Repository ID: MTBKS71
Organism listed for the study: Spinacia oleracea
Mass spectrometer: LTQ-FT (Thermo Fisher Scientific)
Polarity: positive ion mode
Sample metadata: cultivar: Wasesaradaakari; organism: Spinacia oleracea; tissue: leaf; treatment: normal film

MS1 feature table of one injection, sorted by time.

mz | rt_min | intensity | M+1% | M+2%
1105.734 | 39.51 | 1.2e4 | - | -
425.297 | 39.51 | 1.2e4 | - | -
921.452 | 39.51 | 1.2e4 | - | -
1382.150 | 39.51 | 1.1e4 | - | -
460.735 | 39.51 | 1.1e4 | - | -
622.275 | 39.54 | 3.1e4 | - | -
747.506 | 39.54 | 2.5e4 | - | -
308.001 | 39.57 | 1.8e4 | - | -
1241.539 | 39.57 | 1.3e4 | - | -
1104.708 | 39.57 | 8.8e3 | - | -
764.533 | 39.59 | 1.3e4 | - | -
1229.550 | 39.62 | 8.7e3 | - | -
748.510 | 39.65 | 1.2e4 | - | -
765.537 | 39.68 | 8.9e3 | - | -
1469.430 | 39.71 | 1.8e4 | - | -
921.433 | 39.71 | 1.2e4 | - | -
691.111 | 39.74 | 1.1e4 | - | -
425.294 | 39.74 | 8.7e3 | - | -
259.162 | 39.77 | 2.2e4 | 22 | -
1102.321 | 39.77 | 1.7e4 | - | -
614.306 | 39.77 | 1.6e4 | - | -
1105.712 | 39.77 | 1.3e4 | - | -
1382.120 | 39.77 | 1.2e4 | - | -
1242.542 | 39.77 | 1.1e4 | - | -
1103.324 | 39.79 | 3.1e4 | - | -
1126.602 | 39.79 | 3.1e4 | 64 | 26
1035.645 | 39.79 | 2.7e4 | 37 | -
172.778 | 39.79 | 1.3e4 | - | -
995.613 | 39.85 | 2.7e4 | 53 | -
691.078 | 39.85 | 2.2e4 | - | -
308.001 | 39.85 | 2.1e4 | - | -
1105.696 | 39.85 | 1.5e4 | - | -
425.282 | 39.85 | 1.4e4 | - | -
394.906 | 39.85 | 1.3e4 | - | -
460.723 | 39.85 | 1.2e4 | - | -
368.579 | 39.85 | 1.0e4 | - | -
614.323 | 39.87 | 2.3e4 | - | -
955.582 | 39.87 | 2.0e4 | 47 | -
502.630 | 39.87 | 1.5e4 | - | -
394.924 | 39.87 | 1.5e4 | - | -
460.745 | 39.87 | 1.2e4 | - | -
239.146 | 39.87 | 1.2e4 | - | -
337.274 | 39.87 | 9.1e3 | - | -
614.292 | 39.90 | 2.2e4 | - | -
552.866 | 39.90 | 2.0e4 | - | -
502.608 | 39.90 | 1.3e4 | - | -
921.421 | 39.92 | 1.3e4 | - | -
789.776 | 39.95 | 1.6e4 | - | -
284.332 | 39.98 | 3.1e4 | - | -
309.998 | 39.98 | 1.7e4 | - | -
236.184 | 40.01 | 2.4e4 | - | -
614.272 | 40.01 | 1.9e4 | - | -
552.845 | 40.01 | 1.7e4 | - | -
394.893 | 40.01 | 1.2e4 | - | -
460.707 | 40.01 | 1.2e4 | - | -
1263.668 | 40.04 | 2.1e4 | 65 | 23
655.373 | 40.04 | 1.8e4 | 28 | -
308.001 | 40.04 | 1.8e4 | - | -
1137.611 | 40.04 | 1.4e4 | 106 | -
493.338 | 40.07 | 2.7e4 | 24 | -
614.259 | 40.07 | 1.8e4 | - | -
677.373 | 40.07 | 1.6e4 | 27 | -
381.036 | 40.07 | 1.4e4 | - | -
552.835 | 40.07 | 1.4e4 | - | -
475.327 | 40.07 | 1.2e4 | - | -
327.695 | 40.07 | 9.3e3 | - | -
1326.806 | 40.07 | 8.7e3 | - | -
440.278 | 40.11 | 1.6e4 | - | -
729.495 | 40.11 | 9.3e3 | - | -
789.800 | 40.14 | 1.8e4 | - | -
502.608 | 40.14 | 1.4e4 | - | -
460.725 | 40.14 | 1.3e4 | - | -
368.581 | 40.14 | 9.2e3 | - | -
789.789 | 40.20 | 1.5e4 | - | -
394.901 | 40.20 | 1.3e4 | - | -
368.575 | 40.20 | 9.2e3 | - | -
551.353 | 40.23 | 1.8e4 | 19 | -
381.036 | 40.23 | 1.1e4 | - | -
1105.717 | 40.27 | 1.1e4 | - | -
691.085 | 40.30 | 1.8e4 | - | -
614.300 | 40.30 | 1.7e4 | - | -
552.871 | 40.30 | 1.5e4 | - | -
394.910 | 40.30 | 9.8e3 | - | -
460.731 | 40.30 | 9.5e3 | - | -
502.591 | 40.33 | 1.3e4 | - | -
509.288 | 40.36 | 2.8e4 | 41 | -
343.267 | 40.36 | 9.6e3 | - | -
691.098 | 40.39 | 2.1e4 | - | -
614.311 | 40.39 | 2.0e4 | - | -
552.880 | 40.39 | 1.7e4 | - | -
394.919 | 40.39 | 1.3e4 | - | -
502.618 | 40.39 | 1.2e4 | - | -
794.406 | 40.45 | 1.4e4 | - | -
439.358 | 40.48 | 1.4e4 | - | -
502.597 | 40.48 | 1.4e4 | - | -
921.405 | 40.48 | 1.2e4 | - | -
460.716 | 40.48 | 1.2e4 | - | -
425.275 | 40.48 | 1.2e4 | - | -
614.278 | 40.51 | 2.2e4 | - | -
552.843 | 40.51 | 1.6e4 | - | -
1382.085 | 40.51 | 1.3e4 | - | -
425.267 | 40.51 | 1.2e4 | - | -
460.707 | 40.51 | 1.2e4 | - | -
552.854 | 40.54 | 1.9e4 | - | -
159.433 | 40.54 | 1.4e4 | - | -
1049.061 | 40.54 | 9.6e3 | 121 | -
368.573 | 40.54 | 9.1e3 | - | -
793.403 | 40.56 | 3.0e4 | - | -
239.146 | 40.56 | 2.9e4 | 15 | -
1270.689 | 40.56 | 2.3e4 | 82 | 32
691.065 | 40.56 | 2.1e4 | - | -
789.785 | 40.56 | 1.6e4 | - | -
1086.570 | 40.56 | 1.4e4 | 43 | -
239.149 | 40.56 | 8.5e3 | - | -
309.998 | 40.59 | 2.1e4 | - | -
1159.662 | 40.59 | 2.0e4 | 211 | -
308.001 | 40.59 | 1.8e4 | - | -
394.900 | 40.59 | 1.3e4 | - | -
1161.334 | 40.59 | 1.1e4 | - | -
1160.998 | 40.62 | 1.9e4 | - | -
614.264 | 40.62 | 1.8e4 | - | -
502.582 | 40.62 | 1.2e4 | - | -
921.378 | 40.62 | 1.2e4 | - | -
460.702 | 40.62 | 9.2e3 | - | -
614.284 | 40.65 | 2.1e4 | - | -
1105.686 | 40.65 | 1.2e4 | - | -
425.277 | 40.65 | 1.0e4 | - | -
599.411 | 40.68 | 2.4e4 | 55 | -
1141.660 | 40.68 | 1.0e4 | - | -
308.001 | 40.71 | 1.7e4 | - | -
381.036 | 40.71 | 1.1e4 | - | -
236.184 | 40.74 | 2.1e4 | - | -
691.054 | 40.74 | 2.0e4 | - | -
614.271 | 40.74 | 1.9e4 | - | -
552.846 | 40.74 | 1.6e4 | - | -
1123.598 | 40.77 | 2.7e4 | 62 | -
353.269 | 40.77 | 2.4e4 | - | -
789.776 | 40.77 | 1.7e4 | - | -
394.895 | 40.77 | 1.3e4 | - | -
502.590 | 40.77 | 1.2e4 | - | -
1046.667 | 40.77 | 1.2e4 | - | -
460.711 | 40.77 | 1.2e4 | - | -
1105.671 | 40.77 | 1.2e4 | - | -
864.433 | 40.77 | 1.1e4 | 47 | -
921.401 | 40.77 | 1.1e4 | - | -
368.569 | 40.77 | 8.8e3 | - | -
1382.071 | 40.80 | 1.1e4 | - | -
1068.076 | 40.80 | 1.0e4 | 65 | -
786.603 | 40.80 | 9.2e3 | - | -
691.074 | 40.83 | 2.0e4 | - | -
425.282 | 40.83 | 1.2e4 | - | -
502.604 | 40.83 | 1.2e4 | - | -
460.722 | 40.83 | 1.1e4 | - | -
1105.700 | 40.83 | 8.9e3 | - | -
551.854 | 40.86 | 1.2e4 | - | -
921.427 | 40.89 | 1.1e4 | - | -
381.036 | 40.95 | 1.2e4 | - | -
493.338 | 40.99 | 3.0e4 | 25 | -
308.001 | 40.99 | 2.0e4 | 15 | -
637.381 | 40.99 | 1.7e4 | 44 | -
1263.666 | 40.99 | 1.5e4 | 91 | 27
786.494 | 40.99 | 1.2e4 | - | -
460.728 | 40.99 | 1.2e4 | - | -
677.373 | 40.99 | 1.2e4 | - | -
449.267 | 41.02 | 1.5e4 | 26 | -
921.441 | 41.02 | 1.1e4 | - | -
691.102 | 41.05 | 2.0e4 | - | -
614.315 | 41.05 | 1.9e4 | - | -
552.885 | 41.05 | 1.7e4 | - | -
789.828 | 41.05 | 1.5e4 | - | -
502.623 | 41.05 | 1.3e4 | - | -
460.740 | 41.08 | 1.2e4 | - | -
394.921 | 41.08 | 1.2e4 | - | -
691.073 | 41.14 | 1.6e4 | - | -
394.903 | 41.14 | 1.0e4 | - | -
435.251 | 41.18 | 1.0e4 | - | -
691.059 | 41.21 | 1.6e4 | - | -
614.279 | 41.21 | 1.4e4 | - | -
551.353 | 41.24 | 1.5e4 | 60 | -
681.407 | 41.24 | 1.3e4 | - | -
460.715 | 41.24 | 9.2e3 | - | -
614.301 | 41.30 | 2.3e4 | - | -
502.614 | 41.30 | 1.4e4 | - | -
460.730 | 41.30 | 1.4e4 | - | -
368.585 | 41.30 | 1.0e4 | - | -
691.074 | 41.33 | 2.3e4 | - | -
614.291 | 41.33 | 2.2e4 | - | -
552.865 | 41.33 | 1.8e4 | - | -
789.795 | 41.33 | 1.6e4 | - | -
460.722 | 41.33 | 1.4e4 | - | -
1105.703 | 41.33 | 1.3e4 | - | -
171.777 | 41.33 | 1.2e4 | - | -
892.353 | 41.33 | 1.1e4 | - | -
368.580 | 41.33 | 9.4e3 | - | -
376.033 | 41.33 | 8.7e3 | - | -
864.434 | 41.36 | 2.7e4 | 47 | -
1132.743 | 41.36 | 2.7e4 | 71 | 35
691.085 | 41.36 | 2.4e4 | - | -
257.661 | 41.36 | 2.2e4 | 25 | -
1011.630 | 41.36 | 2.2e4 | 61 | -
537.304 | 41.36 | 2.0e4 | 25 | -
585.376 | 41.36 | 1.9e4 | 38 | -
677.376 | 41.36 | 1.9e4 | - | -
789.807 | 41.36 | 1.8e4 | - | -
394.912 | 41.36 | 1.6e4 | - | -
553.279 | 41.36 | 1.6e4 | 36 | -
425.286 | 41.36 | 1.4e4 | - | -
1105.720 | 41.36 | 1.4e4 | - | -
1382.128 | 41.36 | 1.3e4 | - | -
921.437 | 41.36 | 1.3e4 | - | -
532.337 | 41.36 | 1.0e4 | - | -
378.030 | 41.36 | 1.0e4 | - | -
1067.572 | 41.40 | 2.1e4 | 141 | -
552.875 | 41.40 | 2.1e4 | - | -
1051.623 | 41.40 | 2.0e4 | 49 | -
599.392 | 41.40 | 1.4e4 | - | -
425.292 | 41.40 | 1.3e4 | - | -
712.386 | 41.40 | 9.4e3 | - | -
890.356 | 41.40 | 8.9e3 | - | -
614.309 | 41.43 | 2.6e4 | - | -
552.883 | 41.43 | 2.1e4 | - | -
502.621 | 41.43 | 1.5e4 | - | -
425.296 | 41.43 | 1.4e4 | - | -
368.589 | 41.43 | 1.1e4 | - | -
691.095 | 41.46 | 2.4e4 | - | -
423.275 | 41.46 | 2.3e4 | 37 | -
789.820 | 41.46 | 2.0e4 | - | -
309.998 | 41.46 | 1.9e4 | - | -
394.917 | 41.46 | 1.5e4 | - | -
460.736 | 41.46 | 1.4e4 | - | -
552.869 | 41.53 | 1.4e4 | - | -
394.898 | 41.56 | 1.1e4 | - | -
460.712 | 41.56 | 8.9e3 | - | -
691.065 | 41.59 | 1.7e4 | - | -
614.280 | 41.59 | 1.6e4 | - | -
552.853 | 41.59 | 1.4e4 | - | -
350.117 | 41.62 | 2.8e4 | - | -
541.282 | 41.62 | 2.7e4 | - | -
551.353 | 41.62 | 1.6e4 | - | -
595.289 | 41.62 | 1.2e4 | 32 | -
194.475 | 41.62 | 9.4e3 | - | -
291.707 | 41.68 | 2.7e4 | 27 | -
614.295 | 41.68 | 2.0e4 | - | -
502.607 | 41.68 | 1.4e4 | - | -
394.906 | 41.68 | 1.4e4 | - | -
1382.121 | 41.68 | 1.2e4 | - | -
921.434 | 41.68 | 1.2e4 | - | -
291.712 | 41.68 | 9.1e3 | - | -
599.411 | 41.70 | 2.7e4 | 48 | -
194.475 | 41.70 | 1.7e4 | 39 | -
394.916 | 41.73 | 1.2e4 | - | -
502.618 | 41.73 | 1.2e4 | - | -
425.292 | 41.73 | 1.1e4 | - | -
394.902 | 41.76 | 9.9e3 | - | -
309.998 | 41.78 | 1.7e4 | - | -
492.309 | 41.78 | 1.3e4 | - | -
394.923 | 41.78 | 9.8e3 | - | -
614.325 | 41.78 | 8.9e3 | - | -
315.093 | 41.81 | 1.1e4 | - | -
812.419 | 41.87 | 1.0e4 | - | -
691.096 | 41.90 | 1.8e4 | - | -
614.310 | 41.90 | 1.7e4 | - | -
789.822 | 41.90 | 1.4e4 | - | -
552.880 | 41.90 | 1.3e4 | - | -
460.735 | 41.90 | 1.1e4 | - | -
681.407 | 41.96 | 2.2e4 | 34 | -
425.296 | 41.96 | 9.6e3 | - | -
614.301 | 41.99 | 1.8e4 | - | -
698.434 | 41.99 | 1.3e4 | - | -
502.612 | 41.99 | 1.2e4 | - | -
551.854 | 42.02 | 1.3e4 | - | -
789.801 | 42.06 | 1.6e4 | - | -
552.865 | 42.06 | 1.5e4 | - | -
502.599 | 42.06 | 1.0e4 | - | -
502.605 | 42.08 | 1.2e4 | - | -
213.149 | 42.08 | 1.1e4 | - | -
236.184 | 42.11 | 2.4e4 | - | -
308.001 | 42.11 | 2.0e4 | - | -
1105.685 | 42.11 | 1.2e4 | - | -
520.330 | 42.17 | 1.4e4 | 31 | -
502.591 | 42.17 | 1.2e4 | - | -
460.711 | 42.17 | 1.1e4 | - | -
350.117 | 42.20 | 2.3e4 | - | -
1128.618 | 42.20 | 1.5e4 | 70 | -
470.358 | 42.20 | 8.7e3 | - | -
541.282 | 42.23 | 2.4e4 | - | -
614.287 | 42.23 | 2.0e4 | - | -
1382.097 | 42.23 | 1.2e4 | - | -
921.417 | 42.23 | 1.2e4 | - | -
691.068 | 42.26 | 1.8e4 | - | -
552.856 | 42.26 | 1.5e4 | - | -
394.901 | 42.26 | 1.2e4 | - | -
460.717 | 42.26 | 1.0e4 | - | -
350.117 | 42.32 | 2.8e4 | 19 | -
614.308 | 42.32 | 1.3e4 | - | -
425.300 | 42.32 | 9.7e3 | - | -
394.919 | 42.32 | 9.5e3 | - | -
552.888 | 42.34 | 1.4e4 | - | -
758.573 | 42.34 | 9.9e3 | - | -
236.184 | 42.38 | 2.2e4 | - | -
504.309 | 42.38 | 1.6e4 | 25 | -
691.060 | 42.41 | 1.6e4 | - | -
614.267 | 42.44 | 1.6e4 | - | -
552.843 | 42.44 | 1.3e4 | - | -
309.998 | 42.47 | 1.9e4 | - | -
522.284 | 42.47 | 1.1e4 | - | -
826.541 | 42.53 | 1.2e4 | - | -
502.586 | 42.53 | 1.0e4 | - | -
921.394 | 42.56 | 1.5e4 | - | -
1382.060 | 42.56 | 1.0e4 | - | -
1105.663 | 42.56 | 9.4e3 | - | -
552.832 | 42.62 | 1.4e4 | - | -
394.885 | 42.62 | 1.1e4 | - | -
460.698 | 42.62 | 1.0e4 | - | -
425.259 | 42.62 | 1.0e4 | - | -
502.576 | 42.62 | 9.4e3 | - | -
541.282 | 42.65 | 2.5e4 | - | -
541.614 | 42.65 | 1.1e4 | - | -
502.597 | 42.68 | 1.3e4 | - | -
460.715 | 42.68 | 1.2e4 | - | -
236.184 | 42.71 | 2.6e4 | 10 | -
614.288 | 42.71 | 1.6e4 | - | -
552.866 | 42.71 | 1.0e4 | - | -
691.065 | 42.74 | 2.1e4 | - | -
614.281 | 42.74 | 1.9e4 | - | -
921.413 | 42.74 | 1.2e4 | - | -
425.275 | 42.74 | 1.1e4 | - | -
394.896 | 42.74 | 1.1e4 | - | -
691.054 | 42.77 | 2.3e4 | - | -
789.771 | 42.77 | 1.9e4 | - | -
309.998 | 42.77 | 1.9e4 | 29 | -
552.847 | 42.77 | 1.8e4 | - | -
394.893 | 42.77 | 1.5e4 | - | -
460.706 | 42.77 | 1.3e4 | - | -
425.268 | 42.77 | 1.3e4 | - | -
1105.668 | 42.77 | 1.2e4 | - | -
368.566 | 42.77 | 9.5e3 | - | -
394.899 | 42.79 | 1.3e4 | - | -
1382.088 | 42.79 | 1.2e4 | - | -
151.433 | 42.82 | 2.2e4 | 16 | -
1235.860 | 42.82 | 1.5e4 | 81 | -
1037.062 | 42.82 | 1.2e4 | 125 | -
1062.570 | 42.82 | 1.2e4 | 76 | -
541.276 | 42.82 | 1.0e4 | - | -
1360.870 | 42.82 | 1.0e4 | 88 | -
1389.848 | 42.85 | 9.7e3 | 136 | 92
227.148 | 42.88 | 3.0e4 | 16 | -
614.299 | 42.88 | 1.3e4 | - | -
552.874 | 42.88 | 1.0e4 | - | -
460.729 | 42.88 | 8.5e3 | - | -
614.273 | 42.91 | 2.2e4 | - | -
614.311 | 42.96 | 1.3e4 | - | -
552.882 | 42.96 | 1.0e4 | - | -
1091.550 | 42.99 | 1.9e4 | 63 | -
500.299 | 42.99 | 1.4e4 | - | -
460.716 | 42.99 | 1.0e4 | - | -
308.001 | 43.02 | 2.3e4 | - | -
691.075 | 43.02 | 1.9e4 | - | -
614.289 | 43.02 | 1.9e4 | - | -
789.794 | 43.02 | 1.5e4 | - | -
394.906 | 43.02 | 1.2e4 | - | -
425.281 | 43.02 | 1.1e4 | - | -
502.605 | 43.02 | 1.1e4 | - | -
465.262 | 43.05 | 3.2e4 | 21 | -
965.540 | 43.05 | 1.4e4 | 48 | -
1264.839 | 43.08 | 1.1e4 | 70 | -
382.030 | 43.08 | 9.1e3 | - | -
614.278 | 43.11 | 2.2e4 | - | -
552.854 | 43.11 | 1.9e4 | - | -
260.170 | 43.11 | 1.9e4 | 25 | -
921.399 | 43.11 | 1.3e4 | - | -
1105.686 | 43.11 | 1.3e4 | - | -
502.597 | 43.11 | 1.2e4 | - | -
368.572 | 43.11 | 9.0e3 | - | -
236.184 | 43.14 | 2.4e4 | - | -
308.001 | 43.14 | 2.0e4 | - | -
173.449 | 43.14 | 1.4e4 | 26 | -
460.711 | 43.14 | 1.2e4 | - | -
614.254 | 43.14 | 1.2e4 | - | -
921.371 | 43.14 | 9.3e3 | - | -
552.831 | 43.14 | 8.8e3 | - | -
1039.677 | 43.17 | 2.9e4 | 63 | 19
1128.618 | 43.17 | 2.6e4 | 70 | 29
480.309 | 43.17 | 1.9e4 | 38 | -
789.779 | 43.17 | 1.6e4 | - | -
425.272 | 43.17 | 1.1e4 | - | -
1051.551 | 43.19 | 9.7e3 | 112 | -
1301.907 | 43.19 | 9.2e3 | 69 | -
466.266 | 43.19 | 9.2e3 | - | -
691.090 | 43.22 | 1.4e4 | - | -
1105.668 | 43.25 | 1.1e4 | - | -
460.704 | 43.25 | 9.0e3 | - | -
502.591 | 43.28 | 1.3e4 | - | -
394.896 | 43.28 | 1.2e4 | - | -
614.265 | 43.34 | 1.4e4 | - | -
552.840 | 43.34 | 1.2e4 | - | -
394.889 | 43.34 | 1.0e4 | - | -
425.264 | 43.34 | 8.7e3 | - | -
381.036 | 43.36 | 1.4e4 | - | -
552.865 | 43.49 | 1.6e4 | - | -
